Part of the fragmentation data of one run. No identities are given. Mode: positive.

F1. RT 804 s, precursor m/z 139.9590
m/e | I
:-: | :-:
69.039 | 8
78.035 | 6
80.973 | 16
80.980 | 50
98.987 | 17
99.973 | 6
100.075 | 100
105.067 | 16
115.050 | 6

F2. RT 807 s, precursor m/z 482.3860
m/e | I
:-: | :-:
89.055 | 3
89.061 | 5
177.114 | 3
239.150 | 3
239.167 | 3
275.134 | 3
283.172 | 2
283.275 | 4
315.158 | 5
396.432 | 6
401.083 | 3
441.303 | 100
442.300 | 41
442.316 | 12

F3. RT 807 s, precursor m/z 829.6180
m/e | I
:-: | :-:
133.100 | 3
215.259 | 2
230.130 | 2
279.190 | 2
337.266 | 2
349.171 | 3
357.166 | 2
508.007 | 2
599.694 | 2
614.353 | 2
675.605 | 2
814.965 | 2
829.622 | 100

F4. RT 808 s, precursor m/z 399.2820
m/e | I
:-: | :-:
107.051 | 55
125.015 | 28
133.068 | 25
133.083 | 41
143.009 | 36
167.051 | 28
179.073 | 34
195.075 | 69
213.054 | 61
319.088 | 32
358.153 | 29
381.219 | 38
382.224 | 45
399.277 | 100

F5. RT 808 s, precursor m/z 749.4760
m/e | I
:-: | :-:
118.099 | 2
159.080 | 2
409.215 | 10
414.995 | 3
481.890 | 3
493.385 | 3
553.846 | 3
584.402 | 3
657.468 | 4
658.466 | 3
690.862 | 3
703.494 | 5
704.502 | 4
749.483 | 100

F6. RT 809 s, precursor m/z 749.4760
m/e | I
:-: | :-:
283.260 | 3
312.763 | 6
465.283 | 4
563.350 | 4
696.137 | 4
696.668 | 3
703.452 | 7
703.501 | 4
749.485 | 100

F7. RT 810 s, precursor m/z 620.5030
m/e | I
:-: | :-:
79.054 | 100
119.084 | 75
148.103 | 79
338.302 | 83
535.390 | 87
557.479 | 79
602.429 | 100

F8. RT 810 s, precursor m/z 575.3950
m/e | I
:-: | :-:
126.067 | 29
175.149 | 33
251.123 | 32
296.293 | 40
342.153 | 33
460.420 | 32
462.418 | 38
535.230 | 29
548.445 | 100
558.337 | 38

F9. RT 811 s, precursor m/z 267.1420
m/e | I
:-: | :-:
80.975 | 13
98.984 | 100
98.990 | 57
109.100 | 6
134.968 | 5
148.109 | 4

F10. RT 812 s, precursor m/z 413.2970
m/e | I
:-: | :-:
185.130 | 65
218.129 | 57
233.198 | 100
256.113 | 51
281.108 | 51
325.051 | 59
332.073 | 65
369.199 | 54
395.190 | 76

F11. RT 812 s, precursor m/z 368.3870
m/e | I
:-: | :-:
94.043 | 46
165.046 | 23
176.119 | 27
220.133 | 21
239.108 | 37
239.172 | 100
249.146 | 33
280.122 | 26
309.174 | 24
322.186 | 21
326.977 | 21
327.191 | 37
336.165 | 26
351.242 | 21

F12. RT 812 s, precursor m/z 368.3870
m/e | I
:-: | :-:
81.069 | 50
109.104 | 70
137.055 | 61
176.042 | 41
188.101 | 50
233.155 | 68
251.173 | 43
327.085 | 100

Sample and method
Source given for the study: cover crops
Preparation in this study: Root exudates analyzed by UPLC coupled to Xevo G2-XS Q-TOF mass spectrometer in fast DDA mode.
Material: root exudate
Data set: CoverCrop RootExudates LCMS/MS DDA
